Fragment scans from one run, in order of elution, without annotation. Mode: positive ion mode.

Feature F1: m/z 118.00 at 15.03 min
58.0645 (100), 59.0719 (29), 59.9304 (28), 61.9283 (25), 71.9285 (14), 72.9359 (17), 76.9331 (15), 89.9476 (6)

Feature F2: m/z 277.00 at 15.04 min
125.0054 (36), 139.9164 (87), 211.9961 (71), 231.0932 (37), 235.1663 (100), 259.1982 (26)

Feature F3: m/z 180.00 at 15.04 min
108.0648 (100), 138.9585 (85), 163.1322 (92)

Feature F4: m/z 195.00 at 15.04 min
65.0378 (15), 67.0562 (4), 77.0376 (55), 89.0616 (7), 93.0315 (7), 93.0363 (7), 95.0472 (36), 121.0296 (76), 149.0578 (34), 167.0689 (100)

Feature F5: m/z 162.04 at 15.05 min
57.9346 (10), 58.9438 (7), 60.0398 (7), 70.0657 (28), 73.0283 (100), 98.9604 (11), 99.9671 (7), 116.0699 (98), 143.9601 (11), 146.0934 (8)

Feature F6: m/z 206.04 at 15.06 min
73.0276 (100), 124.0847 (65)

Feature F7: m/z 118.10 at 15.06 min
57.9335 (5), 58.0645 (100), 59.0726 (35), 59.9301 (17), 61.9283 (9), 67.9347 (3), 72.9410 (7), 76.9326 (22), 99.9489 (6), 99.9672 (3)

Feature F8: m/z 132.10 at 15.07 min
55.9341 (5), 56.9413 (4), 61.9250 (6), 62.9281 (100), 73.9375 (3), 90.9027 (37), 103.9538 (27), 132.1018 (2)

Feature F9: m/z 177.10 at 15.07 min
59.9310 (6), 65.0386 (10), 91.0529 (17), 93.0693 (5), 94.8998 (100), 101.0555 (5), 121.0291 (15), 135.9257 (82), 149.0257 (30), 177.1000 (7)

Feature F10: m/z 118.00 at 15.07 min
56.0464 (5), 57.9326 (4), 58.0643 (100), 59.0719 (41), 59.9320 (12), 61.9263 (20), 71.9262 (4), 72.9348 (6), 72.9432 (3), 76.9319 (36)

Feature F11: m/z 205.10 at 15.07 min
81.0729 (8), 109.1006 (9), 115.0480 (9), 123.0801 (100), 135.1235 (3), 145.9616 (10), 149.0269 (5), 149.1016 (14)

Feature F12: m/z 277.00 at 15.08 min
67.0551 (44), 71.0860 (11), 84.9592 (37), 117.9555 (59), 135.9224 (63), 173.0547 (71), 179.1421 (36), 217.8602 (100)

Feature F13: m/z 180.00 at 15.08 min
92.0576 (62), 108.0773 (100)

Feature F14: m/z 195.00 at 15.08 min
65.0373 (18), 77.0376 (29), 89.0555 (10), 91.0568 (8), 95.0497 (44), 121.0272 (51), 149.0605 (40), 167.0673 (100), 177.1245 (11), 177.1686 (8)

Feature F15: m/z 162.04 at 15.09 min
57.9369 (11), 70.0657 (21), 72.0461 (9), 73.0280 (100), 98.9623 (9), 116.0690 (60), 126.9602 (23), 131.0711 (9), 144.0633 (6), 146.0988 (4)

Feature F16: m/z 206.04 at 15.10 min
73.0271 (58), 79.0515 (40), 122.1068 (74), 124.0780 (100)

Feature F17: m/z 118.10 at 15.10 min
58.0648 (100), 59.0726 (31), 59.9297 (13), 61.9273 (10), 72.9395 (24), 76.9296 (10)

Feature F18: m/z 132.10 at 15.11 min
55.9364 (6), 61.9280 (8), 62.9286 (100), 72.9308 (5), 73.0277 (2), 73.9388 (5), 90.9026 (34), 103.9541 (27)

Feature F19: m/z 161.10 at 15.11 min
73.9287 (10), 77.0367 (21), 114.9563 (17), 145.0743 (57), 146.0851 (19), 161.1035 (100)

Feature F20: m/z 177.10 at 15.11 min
57.9335 (20), 59.9276 (19), 91.0509 (9), 94.8982 (100), 98.9595 (14), 100.9561 (12), 101.0583 (12), 117.0741 (10), 135.9246 (85), 149.0244 (29)

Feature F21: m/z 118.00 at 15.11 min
55.9334 (10), 57.9342 (12), 58.0656 (100), 59.0731 (33), 59.9300 (39), 61.9278 (16), 72.9360 (24), 76.9299 (22), 76.9405 (6), 89.9356 (4)

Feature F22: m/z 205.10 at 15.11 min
67.0551 (10), 91.0520 (7), 95.0915 (9), 117.9639 (20), 121.1067 (10), 123.0789 (100), 135.1226 (22), 141.0705 (11), 149.0222 (17), 149.1316 (23)

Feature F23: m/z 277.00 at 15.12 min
101.0625 (44), 135.9335 (38), 217.2016 (81), 217.2078 (32), 217.8636 (65), 231.0850 (17), 231.0980 (100), 256.0208 (35), 257.0370 (18), 258.8880 (71)

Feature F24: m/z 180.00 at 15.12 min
52.9478 (37), 77.0358 (11), 94.9807 (100), 108.0807 (80)

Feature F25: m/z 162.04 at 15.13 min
57.9339 (5), 68.0486 (4), 70.0668 (19), 72.0450 (5), 73.0284 (100), 74.9263 (5), 98.9645 (5), 116.0695 (65), 131.0714 (5), 146.0954 (12)

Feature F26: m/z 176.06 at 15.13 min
57.9371 (16), 92.8994 (100), 93.9311 (20), 130.0670 (71)

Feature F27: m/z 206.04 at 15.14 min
73.0281 (100), 91.0526 (37), 114.0906 (83), 115.0747 (94), 124.0853 (43), 139.9811 (46), 164.9009 (50)

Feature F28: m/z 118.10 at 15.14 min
55.9350 (9), 58.0650 (100), 59.0728 (11), 59.9293 (18), 61.9282 (20), 72.9364 (25), 76.9323 (11)

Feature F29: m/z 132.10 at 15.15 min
55.9344 (10), 58.0591 (3), 61.9278 (6), 62.9279 (100), 73.9392 (5), 89.9395 (7), 90.9018 (52), 103.9551 (38)

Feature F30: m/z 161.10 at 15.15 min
55.9338 (26), 57.9344 (35), 77.0425 (20), 84.9577 (32), 91.0526 (100), 146.0799 (28)

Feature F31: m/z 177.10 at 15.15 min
57.9366 (13), 59.9294 (10), 65.0390 (9), 77.0393 (10), 94.8995 (61), 98.9642 (11), 101.0562 (13), 121.0286 (19), 135.9268 (100), 149.0287 (38)

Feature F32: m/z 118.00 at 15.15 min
55.9363 (16), 57.9357 (9), 58.0644 (100), 59.0746 (24), 59.9308 (29), 61.9273 (33), 71.9328 (3), 72.9371 (4), 76.9311 (38), 99.9502 (4)

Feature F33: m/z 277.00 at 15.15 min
119.0502 (32), 127.8677 (11), 133.1094 (11), 175.1404 (51), 217.8632 (100), 219.1854 (43), 259.2038 (31)

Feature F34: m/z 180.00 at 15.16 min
67.0538 (38), 79.0533 (21), 108.0741 (49), 108.0797 (100)

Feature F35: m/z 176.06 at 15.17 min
92.9059 (48), 93.9004 (19), 120.0851 (22), 133.9241 (23), 160.1131 (100)

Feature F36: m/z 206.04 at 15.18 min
73.0264 (70), 82.0723 (56), 92.0569 (59), 123.0788 (23), 147.0831 (100), 160.0995 (26)

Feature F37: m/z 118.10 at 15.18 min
57.9410 (8), 58.0654 (100), 58.9423 (6), 59.0725 (27), 59.9296 (23), 61.9265 (17), 72.9362 (34), 76.9343 (17), 89.9369 (13), 98.9670 (6)

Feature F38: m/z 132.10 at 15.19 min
55.9344 (3), 61.9252 (11), 62.9278 (100), 72.9372 (10), 90.8968 (7), 90.9049 (23), 103.9548 (35), 103.9630 (5)

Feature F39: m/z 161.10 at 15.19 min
55.9386 (26), 84.9325 (32), 133.0673 (41), 146.0845 (100), 161.0977 (33)

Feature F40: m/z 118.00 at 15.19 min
55.9381 (9), 57.9373 (3), 58.0650 (100), 59.0746 (34), 59.9306 (24), 61.9248 (15), 71.9313 (5), 72.9367 (5), 76.9313 (28), 89.9325 (13)

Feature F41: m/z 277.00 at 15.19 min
51.9388 (49), 56.9711 (38), 79.0521 (45), 81.0773 (61), 91.0567 (65), 119.0872 (18), 133.1061 (59), 199.0309 (24), 217.8558 (100), 241.0015 (79)

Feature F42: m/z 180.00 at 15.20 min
93.9757 (100), 108.0794 (54)

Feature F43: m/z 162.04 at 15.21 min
57.9354 (9), 70.0604 (5), 70.0665 (25), 72.0435 (13), 73.0275 (100), 88.0733 (9), 99.9712 (6), 116.0695 (74), 144.0731 (7), 146.0954 (12)

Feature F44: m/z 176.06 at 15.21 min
92.9028 (100), 93.9046 (37), 134.9326 (54), 146.0911 (28), 158.0328 (29), 160.1166 (49)

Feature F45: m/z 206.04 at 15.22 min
73.0247 (100), 123.0883 (41), 160.0889 (16), 165.0770 (32), 183.0951 (67)

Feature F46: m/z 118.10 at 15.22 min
57.9331 (7), 58.0646 (100), 59.0737 (32), 59.9281 (16), 72.9408 (8), 76.9328 (17), 89.9415 (12)

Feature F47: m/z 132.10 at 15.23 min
55.9347 (5), 61.9329 (4), 62.9286 (100), 90.8998 (32), 90.9077 (5), 103.9551 (22), 103.9627 (3)

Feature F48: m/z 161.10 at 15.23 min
56.9621 (29), 57.9343 (45), 73.9309 (50), 84.9559 (72), 104.0486 (40), 105.0719 (100), 114.9502 (42), 119.0441 (64), 131.0558 (67), 133.1001 (90)

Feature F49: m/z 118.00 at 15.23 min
58.0657 (100), 59.0737 (28), 59.9294 (15), 59.9337 (3), 61.9263 (16), 71.9293 (6), 72.9336 (7), 76.9310 (39)

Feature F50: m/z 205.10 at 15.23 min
91.0539 (23), 105.0683 (2), 117.0650 (10), 118.0636 (7), 121.1036 (5), 123.0820 (100), 149.0237 (10)

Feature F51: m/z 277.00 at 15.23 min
112.9928 (38), 119.0911 (19), 121.1005 (20), 217.8554 (66), 217.8762 (52), 235.1714 (82), 235.8862 (41), 256.0232 (28), 258.8905 (100), 259.0904 (57)

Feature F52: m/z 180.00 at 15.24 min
68.0610 (53), 108.0846 (100)

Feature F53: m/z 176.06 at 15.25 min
92.9032 (53), 117.0542 (60), 133.9283 (96), 134.9323 (64), 144.0798 (33), 145.0896 (100), 160.1068 (35), 161.1184 (70)

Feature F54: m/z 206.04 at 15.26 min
108.0875 (22), 123.0780 (100), 124.0846 (40)

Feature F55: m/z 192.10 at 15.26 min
64.9298 (35), 119.0418 (94), 136.1236 (100)

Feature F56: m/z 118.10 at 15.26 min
54.9365 (6), 58.0660 (100), 59.0738 (44), 59.9292 (23), 61.9288 (9), 72.9369 (26), 76.9305 (21), 98.9628 (16)

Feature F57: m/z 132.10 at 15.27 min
61.9266 (6), 62.9285 (100), 63.9265 (3), 90.9028 (34), 103.9555 (33)

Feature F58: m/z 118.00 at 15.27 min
55.9338 (4), 58.0648 (100), 59.0723 (13), 59.9282 (9), 59.9348 (3), 61.9277 (20), 72.9347 (13), 76.9319 (30)

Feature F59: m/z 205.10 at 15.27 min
55.0553 (8), 67.0556 (14), 87.0506 (11), 91.0507 (8), 105.0661 (6), 121.0266 (9), 121.1035 (16), 123.0797 (100), 128.9611 (7), 187.1502 (12)

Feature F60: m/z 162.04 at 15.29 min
57.9335 (7), 70.0661 (21), 72.0423 (14), 73.0281 (100), 88.0733 (5), 116.0701 (57), 131.0769 (2), 144.0646 (2)

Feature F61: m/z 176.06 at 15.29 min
92.9055 (55), 93.9026 (14), 118.0697 (47), 133.9333 (17), 134.9340 (100), 145.0923 (69), 161.1185 (73)

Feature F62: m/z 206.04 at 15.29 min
165.0816 (100)

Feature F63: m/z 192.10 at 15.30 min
57.0697 (82), 73.0265 (46), 91.0521 (78), 136.1213 (95), 150.1315 (100)

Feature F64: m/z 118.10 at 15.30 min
58.0648 (100), 59.0724 (19), 59.0777 (5), 59.9307 (18), 61.9291 (27), 71.9303 (11), 72.9388 (3), 76.9309 (28)

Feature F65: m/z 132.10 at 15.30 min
55.9350 (11), 62.9278 (100), 73.9357 (6), 90.9021 (37), 103.9487 (9), 103.9569 (6)

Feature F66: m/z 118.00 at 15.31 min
57.9356 (7), 58.0655 (100), 58.9440 (5), 59.0737 (31), 59.9305 (23), 61.9285 (13), 76.9329 (18), 89.9336 (14), 98.9586 (7)

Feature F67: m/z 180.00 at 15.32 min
97.9411 (100), 120.0821 (55), 134.0991 (59), 137.9670 (89)

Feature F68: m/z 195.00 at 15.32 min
77.0392 (98), 82.0168 (31), 95.0506 (68), 121.0273 (87), 121.0362 (27), 135.1224 (54), 149.0577 (63), 167.0708 (100), 177.1564 (23), 177.1656 (37)

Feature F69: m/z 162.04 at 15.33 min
70.0660 (17), 73.0280 (100), 116.0700 (61), 134.0864 (10), 146.0987 (15)

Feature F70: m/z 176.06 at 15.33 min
57.9372 (45), 92.9046 (76), 93.9008 (19), 93.9066 (57), 133.9304 (80), 146.0970 (48), 160.1183 (100)

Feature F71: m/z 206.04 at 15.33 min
57.0307 (14), 73.0258 (92), 118.9463 (79), 123.0819 (100), 124.0811 (20), 124.0878 (60)

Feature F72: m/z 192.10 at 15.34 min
73.0288 (28), 105.0696 (100), 136.1236 (38)

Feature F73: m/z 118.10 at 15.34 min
58.0652 (100), 59.0743 (39), 59.9303 (24), 61.9273 (15), 72.9353 (17), 76.9290 (22), 76.9423 (10), 89.9007 (5), 89.9389 (3)

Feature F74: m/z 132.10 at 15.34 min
61.9290 (7), 62.9294 (100), 73.0255 (6), 90.9060 (49), 103.9537 (21)

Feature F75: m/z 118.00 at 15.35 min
56.0485 (5), 58.0651 (100), 59.0728 (40), 59.9282 (18), 61.9284 (23), 71.9251 (16), 72.9357 (16), 76.9326 (16), 99.9488 (12)

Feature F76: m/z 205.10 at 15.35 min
67.0556 (16), 77.0396 (22), 79.0524 (16), 81.0724 (24), 91.0525 (19), 123.0822 (100), 129.0669 (14), 135.1127 (20), 144.9799 (12), 149.1313 (12)

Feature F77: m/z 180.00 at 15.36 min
73.0282 (66), 93.0693 (100)

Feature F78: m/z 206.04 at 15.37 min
77.0355 (26), 92.0606 (29), 123.0775 (50), 124.0826 (100), 147.0714 (73), 149.0328 (37), 150.9907 (55), 153.0028 (56), 188.1123 (41)

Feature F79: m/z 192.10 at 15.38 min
78.0422 (100), 79.0549 (25), 91.0537 (27), 135.1220 (33)

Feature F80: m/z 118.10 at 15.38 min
58.0647 (100), 59.0735 (50), 59.9325 (23), 61.9269 (10), 71.9278 (6), 72.9362 (25), 76.9339 (12)

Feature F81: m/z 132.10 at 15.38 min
61.9260 (4), 62.9282 (100), 90.9032 (59), 103.9523 (36)

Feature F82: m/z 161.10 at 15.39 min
57.9337 (10), 77.0386 (36), 91.0496 (46), 105.0642 (21), 114.9573 (22), 119.0867 (15), 133.0625 (24), 146.0840 (84), 161.1032 (100)

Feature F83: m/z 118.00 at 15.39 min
58.0655 (100), 59.0727 (17), 59.9312 (7), 61.9271 (22), 72.9375 (7), 76.9305 (25)

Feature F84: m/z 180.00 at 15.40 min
73.0249 (44), 91.0496 (16), 93.9643 (17), 96.8972 (17), 108.0709 (72), 134.1009 (100)

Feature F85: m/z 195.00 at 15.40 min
69.0731 (22), 77.0385 (69), 81.0674 (19), 95.0481 (61), 121.0298 (42), 121.0997 (20), 135.1179 (25), 149.0594 (42), 167.0699 (100), 177.1673 (54)

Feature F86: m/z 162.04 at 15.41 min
70.0636 (7), 72.0412 (8), 73.0271 (100), 88.0749 (6), 116.0699 (60), 144.0640 (20)

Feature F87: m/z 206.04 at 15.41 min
73.0300 (100), 79.0502 (28), 165.0768 (40), 188.1216 (86)

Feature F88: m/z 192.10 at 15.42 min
73.0294 (27), 77.0357 (84), 91.0529 (92), 92.0575 (62), 93.0733 (62), 108.0552 (100)

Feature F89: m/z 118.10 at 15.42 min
58.0647 (100), 59.0729 (40), 59.9315 (24), 61.9287 (12), 71.9250 (3), 72.9347 (19), 76.9324 (28)

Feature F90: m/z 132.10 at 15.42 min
55.9353 (15), 61.9271 (8), 62.9276 (100), 72.9359 (4), 90.9021 (74), 90.9281 (2), 102.9499 (5), 103.9578 (53)

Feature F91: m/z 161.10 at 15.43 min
57.9334 (11), 59.9287 (6), 77.0398 (20), 91.0527 (14), 103.0610 (8), 105.0707 (73), 146.0756 (100)

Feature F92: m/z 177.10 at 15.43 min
57.9319 (17), 59.9309 (27), 79.0531 (16), 91.0513 (17), 94.8992 (100), 100.9603 (18), 101.0613 (17), 121.1011 (38), 135.9254 (89), 149.0194 (16)

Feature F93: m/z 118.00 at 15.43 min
57.9355 (8), 58.0645 (100), 59.0715 (34), 59.9331 (6), 61.9277 (15), 72.9356 (6), 76.9311 (11), 89.9074 (9)

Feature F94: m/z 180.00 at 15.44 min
180.0764 (48), 180.1096 (100)

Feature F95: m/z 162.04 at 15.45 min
57.9321 (3), 70.0645 (20), 72.0459 (10), 73.0275 (92), 88.0757 (6), 116.0714 (100), 126.9619 (2), 126.9698 (5), 146.0977 (7)

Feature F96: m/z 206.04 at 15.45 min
73.0295 (48), 123.0779 (25), 124.0751 (100)

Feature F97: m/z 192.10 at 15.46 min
64.9273 (52), 136.1252 (100)

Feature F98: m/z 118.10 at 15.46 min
57.9337 (3), 58.0647 (100), 59.0714 (37), 59.9300 (8), 61.9267 (12), 72.9354 (7), 76.9350 (27)

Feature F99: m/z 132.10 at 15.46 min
62.9281 (100), 63.9257 (6), 90.9032 (48), 103.9557 (24)

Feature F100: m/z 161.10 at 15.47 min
77.0411 (24), 146.0836 (100)

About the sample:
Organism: Mus musculus
Instrument: ABI Sciex 5600 TripleTOF
Treatment: untreated control
Genotype: wild type
Material: serum
Sample: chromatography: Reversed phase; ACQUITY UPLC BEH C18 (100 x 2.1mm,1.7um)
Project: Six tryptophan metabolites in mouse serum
